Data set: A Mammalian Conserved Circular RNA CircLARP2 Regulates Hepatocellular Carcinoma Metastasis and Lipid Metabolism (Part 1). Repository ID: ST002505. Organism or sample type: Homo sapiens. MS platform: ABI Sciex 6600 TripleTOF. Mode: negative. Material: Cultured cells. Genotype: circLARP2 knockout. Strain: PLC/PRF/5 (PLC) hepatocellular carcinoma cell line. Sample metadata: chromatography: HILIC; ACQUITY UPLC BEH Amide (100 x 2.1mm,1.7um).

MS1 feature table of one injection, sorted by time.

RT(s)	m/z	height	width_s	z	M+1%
492	272.0879	2.2e3	13	-	-
492	428.0771	1.5e3	5	-	-
492	948.3514	1.0e3	4	-	-
492	338.0484	1.7e3	15	-	-
492	659.0564	1.4e3	11	1	16
492	483.1058	1.2e3	9	-	-
492	625.1605	1.0e3	7	-	-
493	535.0859	4.9e3	3	2	42
493	481.9754	2.8e3	5	-	-
493	304.0575	2.2e3	5	-	-
493	533.1688	1.2e3	5	-	-
493	1025.1881	1.0e3	7	-	-
494	368.0582	6.4e3	16	-	-
494	304.0606	3.5e3	11	-	-
494	427.0778	7.8e3	18	-	-
494	561.0772	2.0e3	13	-	-
494	281.0376	1.9e3	8	-	-
495	193.0238	4.0e3	21	-	-
495	241.0585	3.3e3	16	-	-
495	744.1484	3.2e3	13	1	24
495	561.0844	1.8e3	6	-	-
495	171.1369	1.1e3	9	-	-
496	426.0813	8.4e3	13	-	-
496	306.0759	2.6e3	12	1	20
496	351.1021	1.9e3	9	-	-
496	918.3391	1.2e3	4	-	-
496	122.9849	3.7e3	16	-	-
496	829.2366	3.3e3	12	1	33
496	740.1866	3.0e3	3	1	31
496	927.2126	2.1e3	8	1	25
496	328.1653	1.6e3	7	1	21
496	190.4282	1.3e3	29	-	-
496	293.9975	1.1e3	10	-	-
497	646.1686	5.3e3	12	1	20
497	608.2119	4.4e3	10	1	21
497	463.1015	3.5e3	12	1	16
497	87.0079	1.7e3	19	-	-
497	369.5925	1.2e3	5	-	-
498	145.0976	8.4e3	37	-	-
498	129.0189	4.4e3	19	-	-
498	244.0597	3.6e3	12	1	13
498	147.0290	2.3e3	21	-	-
498	380.0100	1.9e3	7	-	-
498	976.3445	1.7e3	5	1	51
498	195.0503	1.6e3	16	-	-
498	221.0593	6.9e3	23	-	-
498	791.2811	2.3e3	8	1	25
498	1012.3027	2.0e3	11	-	-
498	1195.3726	1.2e3	11	-	-
498	205.0338	1.2e3	17	-	-
498	115.0023	1.0e3	20	-	-
499	628.1614	3.1e3	7	-	-
499	85.0288	1.9e3	16	-	-
499	1110.2816	1.5e3	12	1	33
499	130.9975	1.4e3	27	-	-
499	548.1932	1.1e3	8	-	-
500	131.0839	1.4e3	11	-	-
500	445.0897	1.1e3	12	-	-
500	1128.3263	2.9e3	3	1	54
500	869.2754	2.1e3	4	-	-
500	911.2934	1.8e3	3	1	39
500	328.1616	1.6e3	16	-	-
500	170.0475	1.5e3	17	-	-
500	930.3088	1.3e3	4	-	-
501	927.2187	1.4e3	4	-	-
502	131.0813	1.8e3	28	-	-
502	308.9749	1.7e3	6	-	-
502	296.0375	1.5e3	22	-	-
502	338.9884	4.7e3	10	1	11
503	346.0560	3.5e3	31	-	-
503	239.0167	2.1e3	22	-	-
504	991.2879	1.2e3	3	-	-
505	991.4994	1.5e3	3	-	-
507	545.1764	2.0e3	5	2	43
507	1091.3542	2.0e3	3	1	48
507	1031.3347	1.4e3	5	1	63
508	329.0231	1.5e3	4	-	-
510	350.1052	3.2e3	5	-	-
510	239.0132	1.5e3	5	-	-
510	217.0052	1.8e3	3	-	-
511	426.0254	5.7e3	19	-	-
511	368.0588	3.2e3	12	-	-
511	350.1028	3.2e3	12	-	-
511	596.1898	2.1e3	4	2	50
511	626.7040	1.9e3	4	2	61
511	1193.3877	1.4e3	4	1	46
511	485.1979	1.1e3	15	-	-
512	617.1907	1.1e3	4	2	51
515	346.0532	3.0e3	7	1	20
515	757.7456	1.1e3	3	-	-
516	707.2285	5.2e3	3	2	60
516	677.2103	2.5e3	4	2	65
516	329.0208	2.0e3	27	1	13
516	698.2204	1.6e3	4	2	70
516	566.0522	1.1e3	13	-	-
516	737.2395	1.1e3	5	1	31
516	579.0257	1.0e3	16	1	19
516	482.1007	7.0e3	26	1	21
516	611.1446	5.9e3	25	-	-
516	426.0826	4.6e3	10	-	-
